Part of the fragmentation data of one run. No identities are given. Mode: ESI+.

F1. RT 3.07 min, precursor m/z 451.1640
m/z (Th): 331.1028, 387.1723, 395.0478, 433.1159
abundance: 54, 624, 999, 597

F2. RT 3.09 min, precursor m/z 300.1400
m/z (Th): 84.9929, 113.9982, 165.0313, 168.0411, 180.1243, 194.1779, 225.1743, 230.1129, 241.2262, 258.1615, 259.2276, 272.1200, 282.2985, 283.1180
abundance: 84, 83, 61, 148, 63, 61, 73, 63, 108, 101, 148, 55, 704, 999

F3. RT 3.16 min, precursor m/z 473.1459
m/z (Th): 333.1583, 353.1378, 373.0870, 409.1075, 410.1216, 413.7285, 415.2134, 417.0066, 426.3069, 431.7221, 437.3466, 454.5002, 455.2430, 456.2187
abundance: 56, 62, 208, 999, 178, 65, 54, 125, 69, 59, 51, 57, 188, 79

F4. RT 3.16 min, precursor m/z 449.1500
m/z (Th): 260.9922, 328.8338, 337.0236, 393.0862, 430.7795
abundance: 98, 395, 340, 999, 57

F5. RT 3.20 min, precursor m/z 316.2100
m/z (Th): 85.0038, 101.9594, 155.0942, 176.0616, 184.1318, 216.0670, 217.0854, 255.1248, 256.0343, 257.0759, 258.1718, 260.1125, 298.0692, 299.0655
abundance: 159, 61, 69, 106, 47, 888, 42, 63, 63, 999, 38, 59, 62, 65

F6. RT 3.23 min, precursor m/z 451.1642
m/z (Th): 331.0443, 387.1003, 395.0000, 433.0450
abundance: 49, 530, 999, 497

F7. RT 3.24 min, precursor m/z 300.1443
m/z (Th): 78.9854, 98.9146, 238.1844, 240.1179, 241.0903, 241.7512, 254.2413, 255.2805, 257.1888, 264.2213, 272.2677, 282.1292, 283.1439, 291.8096
abundance: 60, 176, 111, 82, 254, 58, 80, 67, 61, 61, 79, 449, 999, 68

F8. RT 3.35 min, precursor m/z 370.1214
m/z (Th): 156.1224, 203.1958, 225.2396, 243.2368, 247.1996, 284.7498, 289.3416, 294.1765, 322.2837, 323.3288, 338.1848, 339.0945, 352.2720, 353.2802
abundance: 98, 110, 101, 215, 190, 93, 360, 149, 999, 250, 360, 88, 325, 207

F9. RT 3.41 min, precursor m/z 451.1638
m/z (Th): 331.1192, 387.1376, 395.0484, 433.0949
abundance: 43, 532, 999, 501

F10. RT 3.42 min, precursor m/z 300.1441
m/z (Th): 86.0260, 114.0634, 123.1457, 131.1062, 164.9938, 168.1003, 225.1640, 240.0855, 241.1894, 255.1858, 263.9810, 268.2928, 282.2705, 283.2004
abundance: 824, 373, 278, 113, 114, 117, 101, 114, 134, 98, 143, 193, 736, 999

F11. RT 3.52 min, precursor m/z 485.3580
m/z (Th): 102.0858, 128.0223, 184.0771, 185.0784, 302.1298, 385.1590, 386.2605, 427.1701, 467.2271
abundance: 44, 35, 999, 71, 261, 252, 34, 39, 70

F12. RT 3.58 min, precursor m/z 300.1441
m/z (Th): 126.9998, 141.1753, 164.9464, 168.0625, 239.1864, 240.2394, 244.1432, 245.1926, 259.0253, 264.8313, 270.2542, 282.1741, 283.2368, 300.1403
abundance: 32, 32, 54, 45, 43, 121, 31, 45, 65, 98, 51, 341, 411, 999

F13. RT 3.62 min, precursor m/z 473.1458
m/z (Th): 287.0420, 357.3958, 371.1690, 375.0138, 409.1076, 410.0609, 416.9406, 431.6802, 437.2601, 441.2923, 455.1366, 456.1985, 458.5270, 464.5448
abundance: 53, 50, 141, 98, 999, 209, 202, 89, 124, 50, 330, 88, 63, 76

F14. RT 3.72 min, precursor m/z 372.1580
m/z (Th): 148.0150, 176.0684, 177.2299, 329.8488, 335.2437, 355.4162, 356.6568, 372.1537
abundance: 35, 313, 14, 27, 11, 16, 55, 999

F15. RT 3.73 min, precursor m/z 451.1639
m/z (Th): 331.0594, 387.0866, 395.0194, 433.0445
abundance: 44, 531, 999, 493

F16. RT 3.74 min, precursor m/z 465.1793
m/z (Th): 331.0926, 387.1332, 409.0786, 433.0930
abundance: 43, 647, 480, 999

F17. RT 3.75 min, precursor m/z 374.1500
m/z (Th): 148.0506, 176.0820, 177.0856
abundance: 49, 999, 190

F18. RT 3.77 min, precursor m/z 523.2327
m/z (Th): 98.1174, 109.8906, 170.9907, 218.1563, 221.8270, 256.0096, 362.8421, 374.9889, 387.1887, 388.1086, 433.1536, 442.8073, 460.8178, 478.8276
abundance: 93, 92, 99, 97, 92, 89, 466, 91, 126, 96, 127, 886, 999, 111

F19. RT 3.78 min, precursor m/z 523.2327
m/z (Th): 306.6955, 403.2310, 415.1537, 424.9870, 450.2634, 458.7701, 463.1219, 465.0489, 467.0648, 481.2110, 491.3491, 505.0078, 506.0555, 514.7635
abundance: 40, 101, 44, 127, 87, 41, 107, 999, 54, 44, 68, 379, 102, 53

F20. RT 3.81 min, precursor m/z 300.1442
m/z (Th): 133.9611, 143.0681, 149.0277, 164.9432, 182.1999, 195.1331, 214.0136, 223.1111, 224.2845, 226.1878, 242.0888, 254.1981, 282.1566, 283.1910
abundance: 39, 62, 43, 61, 48, 56, 53, 65, 55, 39, 48, 40, 261, 999

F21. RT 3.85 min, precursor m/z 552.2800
m/z (Th): 102.1277, 133.0857, 387.1933, 391.7941, 433.1493, 465.1818, 471.7606, 489.7712
abundance: 44, 55, 61, 653, 62, 135, 999, 208

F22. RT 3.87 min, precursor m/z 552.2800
m/z (Th): 239.2449, 283.2079, 327.2005, 453.7241, 454.4585, 465.1439, 493.3469, 494.3846, 516.3461, 520.3643, 533.4514, 534.3425, 535.3461, 543.7121
abundance: 50, 36, 142, 35, 33, 999, 34, 126, 38, 46, 116, 318, 100, 41

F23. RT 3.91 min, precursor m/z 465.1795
m/z (Th): 331.0874, 387.1140, 409.0542, 433.0743
abundance: 48, 645, 394, 999

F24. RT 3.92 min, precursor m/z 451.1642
m/z (Th): 331.1098, 387.1615, 395.0632, 433.1051
abundance: 46, 508, 999, 519

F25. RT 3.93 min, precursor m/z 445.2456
m/z (Th): 109.0625, 125.0776, 228.1529, 260.8409, 284.8692, 300.1440, 364.8334, 409.3070, 424.7309, 427.3213, 445.2432
abundance: 136, 189, 188, 167, 449, 357, 315, 190, 169, 220, 999

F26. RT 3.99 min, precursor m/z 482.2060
m/z (Th): 96.1040, 128.0541, 176.2168, 305.2327, 380.9591, 402.8327, 437.3992, 458.4531, 482.1994
abundance: 265, 312, 322, 275, 347, 999, 274, 360, 400

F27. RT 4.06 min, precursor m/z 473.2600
m/z (Th): 255.1071, 278.9940, 329.0742, 330.1556, 357.1302, 371.1008, 409.1833, 410.0731, 412.3171, 415.1638, 416.9942, 437.4385, 455.1826, 456.2309
abundance: 79, 53, 139, 76, 122, 73, 999, 263, 57, 79, 311, 68, 396, 132

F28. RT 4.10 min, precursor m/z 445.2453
m/z (Th): 171.2001, 183.9874, 261.2566, 341.2422, 355.0457, 357.3033, 385.2502, 387.2027, 408.2639, 415.4025, 417.3602, 427.2545, 427.8674, 429.0925
abundance: 105, 126, 103, 110, 127, 160, 448, 287, 212, 144, 173, 592, 140, 999

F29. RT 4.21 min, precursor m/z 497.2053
m/z (Th): 196.9785, 401.1420, 419.1057, 440.0365, 441.0259, 447.0833, 465.0776, 466.0767, 479.1204
abundance: 120, 476, 999, 48, 62, 245, 569, 49, 252

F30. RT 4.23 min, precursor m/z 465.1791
m/z (Th): 331.0657, 387.1023, 409.0372, 433.0625
abundance: 43, 586, 521, 999

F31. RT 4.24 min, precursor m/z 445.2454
m/z (Th): 123.1406, 158.1703, 196.9081, 239.1762, 271.3259, 304.2945, 332.9894, 347.3454, 404.2627, 409.3232, 413.1753, 427.3143, 428.9253, 445.2397
abundance: 114, 67, 76, 74, 71, 61, 63, 58, 81, 64, 226, 380, 999, 106

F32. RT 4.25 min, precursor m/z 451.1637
m/z (Th): 331.0567, 387.1444, 395.0615, 433.1013, 434.0958
abundance: 42, 559, 999, 518, 88

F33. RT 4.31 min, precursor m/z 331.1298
m/z (Th): 83.0178, 101.0139, 174.9002, 180.9587, 226.9583, 230.9997, 274.9781
abundance: 92, 33, 607, 68, 92, 419, 999

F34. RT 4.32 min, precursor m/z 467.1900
m/z (Th): 331.1294, 332.1346, 333.1359, 371.1877, 378.0943, 379.0971, 387.1965, 389.1986, 411.1219, 433.1540, 434.1573, 435.1594, 449.1726, 467.1848
abundance: 144, 276, 714, 152, 107, 278, 53, 650, 151, 51, 67, 999, 49, 744

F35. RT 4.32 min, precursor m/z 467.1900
m/z (Th): 332.1855, 333.1046, 387.1656, 388.1855, 389.1486, 409.0957, 410.0871, 411.0687, 433.1495, 434.1382, 435.1000
abundance: 31, 37, 102, 478, 621, 78, 244, 287, 117, 671, 999

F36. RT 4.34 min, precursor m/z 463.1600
m/z (Th): 275.0080, 351.0394, 407.1020, 463.1644
abundance: 109, 166, 999, 307

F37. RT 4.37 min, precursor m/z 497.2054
m/z (Th): 196.9500, 401.1257, 419.1068, 440.0371, 441.0166, 447.1071, 465.0723, 466.0740, 479.1031
abundance: 105, 435, 999, 67, 109, 226, 566, 58, 261

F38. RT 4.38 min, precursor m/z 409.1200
m/z (Th): 331.0588, 352.9870, 377.0016
abundance: 610, 37, 999

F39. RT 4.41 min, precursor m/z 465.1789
m/z (Th): 331.0885, 387.1307, 409.0699, 433.0863
abundance: 38, 649, 267, 999

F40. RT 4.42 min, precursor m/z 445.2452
m/z (Th): 173.0488, 197.1198, 199.2440, 213.1360, 220.9174, 261.7586, 297.2112, 313.0482, 345.8070, 382.2005, 385.3999, 387.2039, 427.3141, 429.1459
abundance: 129, 60, 57, 303, 40, 120, 117, 144, 106, 59, 76, 194, 479, 999

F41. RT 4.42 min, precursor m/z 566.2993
m/z (Th): 381.4000, 453.1834, 465.1477, 466.4032, 467.3341, 498.2027, 522.0410, 531.4442, 532.4114, 548.2800, 549.1022
abundance: 36, 43, 999, 45, 39, 41, 42, 94, 38, 121, 187

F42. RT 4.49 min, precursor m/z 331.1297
m/z (Th): 83.0223, 100.9735, 174.9577, 180.9531, 227.0114, 231.0072, 275.0258
abundance: 99, 36, 714, 52, 105, 404, 999

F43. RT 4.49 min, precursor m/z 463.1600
m/z (Th): 275.0078, 351.0390, 407.1018, 463.1641
abundance: 116, 204, 999, 270

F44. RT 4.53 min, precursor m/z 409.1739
m/z (Th): 245.0216, 312.9649, 331.1680, 335.2621, 353.0710, 365.2152, 377.0096, 391.1718
abundance: 47, 30, 696, 34, 90, 31, 999, 110

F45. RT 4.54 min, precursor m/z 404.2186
m/z (Th): 121.1171, 255.1762, 256.1216, 279.2102, 291.2536, 301.3040, 303.2167, 345.2713, 348.7600, 351.0937, 368.3955, 386.4102, 387.2318, 389.2808
abundance: 110, 95, 195, 158, 150, 187, 193, 122, 300, 124, 350, 630, 999, 123

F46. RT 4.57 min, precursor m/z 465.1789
m/z (Th): 331.2549, 387.1751, 409.0969, 433.1210
abundance: 46, 632, 314, 999

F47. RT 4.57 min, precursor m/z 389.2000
m/z (Th): 233.0834, 277.0718, 332.1336, 333.1357, 389.1986
abundance: 31, 37, 283, 999, 286

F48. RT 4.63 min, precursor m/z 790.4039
m/z (Th): 387.0751, 404.7250, 407.2152, 409.1550, 504.2661, 605.4940, 607.7616, 692.1493, 693.1390, 705.2313, 729.1964, 758.4884, 772.6093, 773.4139
abundance: 449, 157, 154, 228, 137, 305, 146, 183, 173, 154, 151, 148, 398, 999

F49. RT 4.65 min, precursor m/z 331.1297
m/z (Th): 83.0189, 101.0312, 174.9746, 180.9988, 227.0660, 231.0370, 275.0876
abundance: 94, 48, 649, 60, 99, 436, 999

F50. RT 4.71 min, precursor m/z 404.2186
m/z (Th): 103.0108, 113.0990, 164.8714, 184.0829, 255.1115, 260.3019, 302.1706, 303.2056, 344.0893, 358.3269, 359.0860, 376.3061, 386.3683, 387.0793
abundance: 60, 85, 149, 85, 68, 69, 80, 77, 62, 66, 79, 83, 918, 999

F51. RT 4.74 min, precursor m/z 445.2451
m/z (Th): 283.1884, 299.1015, 319.2906, 387.1864, 389.1465, 409.3931, 429.1447, 436.9399
abundance: 126, 140, 141, 269, 390, 152, 999, 305

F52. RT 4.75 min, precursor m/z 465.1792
m/z (Th): 331.0951, 369.1559, 387.1560, 409.0666, 415.1551, 433.0884, 447.1361
abundance: 49, 77, 812, 322, 66, 999, 81

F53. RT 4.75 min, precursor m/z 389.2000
m/z (Th): 175.0153, 176.0187, 177.0198, 233.0829, 276.0714, 277.0730, 331.1301, 332.1337, 333.1357, 389.1987
abundance: 64, 45, 48, 33, 30, 57, 31, 302, 999, 146

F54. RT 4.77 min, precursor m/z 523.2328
m/z (Th): 95.0996, 195.7720, 342.9367, 362.8390, 369.2157, 385.2938, 387.2247, 427.1853, 442.8085, 460.8189, 463.1648, 465.2234, 478.8256, 494.8908
abundance: 117, 129, 130, 442, 185, 146, 154, 189, 821, 999, 270, 197, 222, 121

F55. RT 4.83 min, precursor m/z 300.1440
m/z (Th): 90.0993, 113.9586, 164.8705, 168.0173, 200.0449, 214.0293, 240.0441, 242.1052, 257.1393, 258.1195, 266.1610, 282.2125, 283.0717, 283.7530
abundance: 122, 100, 107, 121, 91, 82, 114, 88, 99, 142, 103, 799, 999, 96

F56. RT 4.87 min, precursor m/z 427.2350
m/z (Th): 129.0213, 181.1333, 185.1467, 267.2386, 269.1795, 287.2212, 297.2303, 328.9475, 353.1510, 367.2340, 369.2579, 391.3289, 409.2932, 410.3076
abundance: 275, 89, 158, 92, 999, 228, 106, 605, 143, 159, 107, 163, 855, 531

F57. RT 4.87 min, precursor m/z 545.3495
m/z (Th): 96.0805, 97.0838, 108.9022, 136.0914, 158.1449, 179.9499, 228.0311, 238.0766, 371.1634, 405.7426, 464.7871, 475.7812
abundance: 999, 333, 39, 40, 41, 39, 47, 38, 55, 45, 122, 43

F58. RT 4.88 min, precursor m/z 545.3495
m/z (Th): 303.1072, 391.2829, 409.1876, 423.2796, 425.2146, 449.1160, 450.1909, 485.1907, 487.1487, 489.0473, 503.1057, 509.1775, 513.3312, 527.2626
abundance: 154, 299, 154, 465, 165, 228, 183, 585, 326, 353, 338, 282, 284, 999

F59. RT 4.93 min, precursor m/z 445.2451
m/z (Th): 221.1083, 284.9713, 333.0592, 343.2161, 349.2841, 382.1182, 385.2113, 387.1461, 389.1370, 399.3493, 409.2082, 427.0692, 428.0408, 429.1145
abundance: 64, 103, 95, 68, 60, 117, 101, 207, 121, 90, 134, 710, 329, 999

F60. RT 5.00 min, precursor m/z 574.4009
m/z (Th): 455.3292, 487.2849, 488.3301, 489.2066, 511.6159, 515.0407, 516.1665, 517.4310, 531.7418, 541.3389, 555.3536, 556.2852, 557.2104, 565.5962
abundance: 109, 137, 111, 118, 181, 142, 137, 999, 111, 105, 294, 489, 383, 280

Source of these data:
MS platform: LTQ Velos ETD
Preparation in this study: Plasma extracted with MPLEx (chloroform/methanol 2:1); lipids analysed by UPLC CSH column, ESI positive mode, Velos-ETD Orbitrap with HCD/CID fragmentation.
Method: LC-MS/MS lipidomics, positive mode
Run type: pooled QC
Dataset: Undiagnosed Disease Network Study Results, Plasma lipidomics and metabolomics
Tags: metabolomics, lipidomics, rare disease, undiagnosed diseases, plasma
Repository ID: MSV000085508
